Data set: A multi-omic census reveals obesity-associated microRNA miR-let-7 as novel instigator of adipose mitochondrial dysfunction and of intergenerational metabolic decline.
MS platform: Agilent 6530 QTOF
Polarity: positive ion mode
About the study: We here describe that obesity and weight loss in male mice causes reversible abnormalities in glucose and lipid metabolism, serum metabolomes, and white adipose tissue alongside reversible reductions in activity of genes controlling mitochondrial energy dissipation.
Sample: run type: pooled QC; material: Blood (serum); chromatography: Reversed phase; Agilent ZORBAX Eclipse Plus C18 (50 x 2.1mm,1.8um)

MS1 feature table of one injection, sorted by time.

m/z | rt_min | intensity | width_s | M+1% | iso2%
191.023 | 2.12 | 1.2e3 | 3 | - | -
154.973 | 2.12 | 1.0e3 | 5 | - | -
174.036 | 2.12 | 7.5e2 | 7 | - | -
443.128 | 2.13 | 2.7e3 | 3 | - | -
159.023 | 2.13 | 1.5e3 | 5 | - | -
574.163 | 2.13 | 1.4e3 | 3 | - | -
215.138 | 2.13 | 1.1e3 | 3 | - | -
144.063 | 2.13 | 9.9e2 | 3 | - | -
194.120 | 2.13 | 7.1e2 | 3 | - | -
243.096 | 2.14 | 3.8e3 | 3 | - | -
511.175 | 2.14 | 1.1e3 | 3 | - | -
537.168 | 2.14 | 2.3e3 | 2 | 21 | -
575.127 | 2.14 | 2.1e3 | 3 | 28 | -
369.012 | 2.14 | 9.5e2 | 4 | - | -
404.128 | 2.15 | 2.6e3 | 5 | - | -
182.086 | 2.15 | 1.2e3 | 2 | - | -
132.225 | 2.16 | 1.1e3 | 5 | - | -
353.040 | 2.16 | 7.4e2 | 3 | - | -
367.151 | 2.16 | 7.4e2 | 3 | - | -
389.134 | 2.16 | 7.1e2 | 3 | - | -
408.149 | 2.16 | 3.6e3 | 4 | - | -
224.129 | 2.16 | 1.0e3 | 15 | - | -
132.194 | 2.17 | 1.5e3 | 7 | - | -
142.963 | 2.17 | 9.1e2 | 8 | - | -
147.112 | 2.18 | 7.5e2 | 3 | - | -
144.055 | 2.18 | 7.2e2 | 5 | - | -
234.134 | 2.18 | 1.6e3 | 4 | - | -
207.985 | 2.18 | 8.6e2 | 7 | - | -
162.111 | 2.19 | 1.2e3 | 5 | - | -
139.965 | 2.19 | 9.9e2 | 14 | - | -
146.074 | 2.19 | 9.2e2 | 4 | - | -
180.989 | 2.19 | 7.1e2 | 7 | - | -
164.075 | 2.19 | 3.7e3 | 3 | - | -
195.992 | 2.19 | 8.6e2 | 4 | - | -
130.967 | 2.20 | 8.5e2 | 14 | - | -
174.958 | 2.20 | 8.3e2 | 7 | - | -
195.994 | 2.20 | 1.0e3 | 15 | - | -
156.051 | 2.20 | 1.0e3 | 2 | - | -
184.986 | 2.20 | 7.7e2 | 15 | - | -
924.014 | 2.21 | 1.5e3 | 58 | - | -
90.509 | 2.21 | 1.1e3 | 3 | - | -
326.088 | 2.21 | 1.1e3 | 3 | - | -
128.070 | 2.21 | 9.9e2 | 6 | - | -
144.062 | 2.21 | 8.2e2 | 3 | - | -
121.139 | 2.22 | 3.8e3 | 9 | - | -
136.050 | 2.23 | 2.6e3 | 13 | - | -
188.052 | 2.23 | 1.1e3 | 3 | - | -
178.125 | 2.23 | 7.9e2 | 3 | - | -
154.976 | 2.23 | 1.0e3 | 3 | - | -
142.959 | 2.23 | 9.9e2 | 7 | - | -
189.005 | 2.23 | 8.5e2 | 4 | - | -
216.045 | 2.24 | 1.3e3 | 4 | - | -
241.024 | 2.24 | 8.1e2 | 3 | - | -
149.018 | 2.24 | 1.9e3 | 3 | - | -
223.988 | 2.24 | 1.0e3 | 11 | - | -
189.010 | 2.24 | 1.0e3 | 3 | - | -
168.061 | 2.24 | 8.2e2 | 4 | - | -
96.962 | 2.25 | 8.9e2 | 4 | - | -
151.036 | 2.25 | 1.4e3 | 7 | - | -
85.030 | 2.25 | 1.0e3 | 6 | - | -
159.063 | 2.26 | 8.0e2 | 4 | - | -
240.121 | 2.27 | 1.3e3 | 4 | - | -
152.024 | 2.27 | 7.6e2 | 6 | - | -
223.080 | 2.27 | 8.2e2 | 3 | - | -
167.013 | 2.28 | 1.4e3 | 22 | - | -
130.967 | 2.28 | 9.2e2 | 7 | - | -
130.042 | 2.28 | 8.7e2 | 4 | - | -
207.987 | 2.28 | 7.4e2 | 8 | - | -
144.063 | 2.29 | 1.0e3 | 3 | - | -
260.150 | 2.29 | 9.5e2 | 2 | - | -
181.989 | 2.29 | 8.9e2 | 8 | - | -
153.062 | 2.30 | 7.9e2 | 2 | - | -
183.986 | 2.30 | 7.9e2 | 13 | - | -
124.086 | 2.30 | 9.0e2 | 13 | - | -
180.990 | 2.30 | 8.1e2 | 9 | - | -
129.057 | 2.30 | 7.7e2 | 5 | - | -
140.961 | 2.31 | 8.5e2 | 13 | - | -
135.102 | 2.32 | 2.0e3 | 3 | - | -
224.127 | 2.32 | 1.0e3 | 2 | - | -
154.970 | 2.32 | 1.4e3 | 5 | - | -
184.987 | 2.32 | 8.0e2 | 6 | - | -
235.094 | 2.32 | 8.0e2 | 3 | - | -
157.084 | 2.33 | 1.6e3 | 4 | - | -
154.967 | 2.33 | 1.4e3 | 4 | - | -
117.091 | 2.33 | 1.0e3 | 3 | - | -
370.159 | 2.33 | 3.8e3 | 3 | - | -
243.134 | 2.33 | 2.7e3 | 3 | - | -
110.011 | 2.33 | 1.4e3 | 18 | - | -
464.081 | 2.34 | 2.1e3 | 6 | 27 | -
178.122 | 2.34 | 1.3e3 | 31 | - | -
172.096 | 2.34 | 7.2e2 | 4 | - | -
215.141 | 2.34 | 7.1e2 | 2 | - | -
221.093 | 2.34 | 3.8e3 | 4 | - | -
151.037 | 2.35 | 1.0e3 | 3 | - | -
181.985 | 2.35 | 8.5e2 | 2 | - | -
142.963 | 2.35 | 1.2e3 | 3 | - | -
144.100 | 2.35 | 1.2e3 | 4 | - | -
184.061 | 2.35 | 1.2e3 | 3 | - | -
268.107 | 2.35 | 8.9e2 | 5 | - | -
274.127 | 2.36 | 2.2e3 | 3 | - | -
204.123 | 2.37 | 1.1e3 | 8 | - | -
224.127 | 2.37 | 1.1e3 | 3 | - | -
136.050 | 2.38 | 2.6e3 | 14 | - | -
101.078 | 2.38 | 1.1e3 | 20 | - | -
225.002 | 2.38 | 1.1e3 | 3 | - | -
149.018 | 2.38 | 2.7e3 | 3 | - | -
262.015 | 2.38 | 7.5e2 | 2 | - | -
233.059 | 2.39 | 2.2e3 | 3 | - | -
199.998 | 2.39 | 1.2e3 | 4 | - | -
121.139 | 2.40 | 3.5e3 | 3 | - | -
188.050 | 2.40 | 2.3e3 | 4 | - | -
924.013 | 2.40 | 1.6e3 | 91 | 31 | -
127.038 | 2.40 | 1.2e3 | 10 | - | -
175.017 | 2.40 | 1.1e3 | 4 | - | -
241.023 | 2.40 | 9.3e2 | 5 | - | -
183.990 | 2.40 | 7.6e2 | 3 | - | -
262.166 | 2.40 | 7.6e2 | 3 | - | -
419.316 | 2.40 | 8.8e2 | 11 | - | -
174.956 | 2.40 | 8.3e2 | 6 | - | -
203.052 | 2.41 | 2.0e3 | 3 | - | -
184.985 | 2.41 | 8.5e2 | 5 | - | -
124.087 | 2.41 | 1.0e3 | 16 | - | -
133.104 | 2.42 | 7.4e2 | 4 | - | -
127.041 | 2.43 | 1.1e3 | 3 | - | -
349.113 | 2.43 | 8.7e2 | 3 | - | -
162.112 | 2.43 | 8.0e2 | 6 | - | -
174.954 | 2.44 | 8.8e2 | 6 | - | -
197.995 | 2.44 | 7.3e2 | 3 | - | -
959.961 | 2.44 | 7.3e2 | 13 | - | -
223.990 | 2.45 | 1.3e3 | 3 | - | -
104.106 | 2.45 | 8.2e2 | 8 | - | -
194.119 | 2.46 | 1.2e3 | 7 | - | -
152.024 | 2.46 | 9.3e2 | 2 | - | -
96.960 | 2.46 | 8.8e2 | 4 | - | -
154.968 | 2.46 | 1.2e3 | 5 | - | -
159.002 | 2.46 | 1.2e3 | 5 | - | -
230.100 | 2.47 | 7.9e2 | 2 | - | -
259.127 | 2.48 | 2.4e3 | 3 | - | -
241.155 | 2.48 | 1.0e3 | 3 | - | -
181.989 | 2.48 | 9.7e2 | 9 | - | -
203.052 | 2.48 | 1.5e3 | 3 | - | -
223.993 | 2.48 | 1.1e3 | 4 | - | -
186.073 | 2.49 | 8.7e2 | 3 | - | -
174.958 | 2.49 | 7.7e2 | 5 | - | -
315.999 | 2.50 | 2.8e3 | 4 | - | -
90.008 | 2.50 | 8.1e2 | 6 | - | -
128.070 | 2.50 | 1.0e3 | 5 | - | -
131.070 | 2.51 | 1.3e3 | 3 | - | -
83.060 | 2.51 | 1.2e3 | 3 | - | -
146.074 | 2.51 | 9.0e2 | 4 | - | -
139.965 | 2.51 | 1.3e3 | 18 | - | -
922.337 | 2.51 | 1.1e3 | 3 | - | -
183.990 | 2.51 | 8.7e2 | 4 | - | -
151.035 | 2.52 | 1.2e3 | 16 | - | -
144.065 | 2.52 | 3.8e3 | 3 | - | -
223.988 | 2.52 | 1.4e3 | 7 | - | -
469.104 | 2.52 | 1.2e3 | 4 | - | -
130.966 | 2.52 | 9.7e2 | 3 | - | -
389.130 | 2.53 | 8.7e2 | 4 | - | -
274.064 | 2.53 | 7.3e2 | 2 | - | -
258.096 | 2.54 | 3.8e3 | 3 | - | -
209.039 | 2.54 | 2.0e3 | 3 | - | -
218.996 | 2.54 | 1.3e3 | 2 | - | -
249.029 | 2.54 | 1.1e3 | 3 | - | -
102.014 | 2.54 | 4.3e3 | 55 | - | -
119.072 | 2.54 | 4.1e3 | 3 | - | -
103.039 | 2.54 | 2.9e3 | 5 | - | -
87.045 | 2.54 | 1.4e3 | 3 | - | -
81.940 | 2.54 | 8.0e2 | 3 | - | -
147.068 | 2.55 | 3.3e3 | 3 | - | -
196.154 | 2.55 | 9.4e2 | 3 | - | -
235.047 | 2.55 | 2.9e3 | 4 | - | -
133.088 | 2.56 | 2.5e3 | 3 | - | -
45.034 | 2.56 | 1.7e3 | 3 | - | -
95.026 | 2.56 | 1.3e3 | 3 | - | -
107.070 | 2.56 | 1.1e3 | 3 | - | -
159.969 | 2.56 | 8.6e2 | 9 | - | -
130.967 | 2.56 | 1.0e3 | 3 | - | -
257.971 | 2.56 | 7.6e2 | 4 | - | -
116.070 | 2.57 | 7.7e2 | 11 | - | -
90.008 | 2.59 | 1.0e3 | 6 | - | -
127.037 | 2.59 | 7.5e2 | 2 | - | -
144.063 | 2.60 | 1.4e3 | 4 | - | -
169.047 | 2.60 | 2.0e3 | 3 | - | -
249.144 | 2.61 | 1.7e3 | 3 | - | -
230.100 | 2.61 | 9.6e2 | 2 | - | -
68.994 | 2.61 | 8.1e2 | 15 | - | -
154.969 | 2.62 | 1.4e3 | 9 | - | -
96.962 | 2.62 | 8.3e2 | 34 | - | -
167.013 | 2.62 | 2.3e3 | 51 | - | -
156.041 | 2.62 | 1.8e3 | 3 | - | -
65.018 | 2.63 | 7.5e2 | 5 | - | -
140.068 | 2.64 | 3.2e3 | 5 | - | -
84.960 | 2.64 | 1.3e3 | 12 | - | -
83.061 | 2.64 | 1.2e3 | 4 | - | -
203.053 | 2.64 | 1.2e3 | 6 | - | -
199.988 | 2.64 | 7.7e2 | 4 | - | -
146.074 | 2.65 | 8.3e2 | 5 | - | -
140.965 | 2.65 | 8.1e2 | 4 | - | -
136.049 | 2.65 | 1.7e3 | 5 | - | -
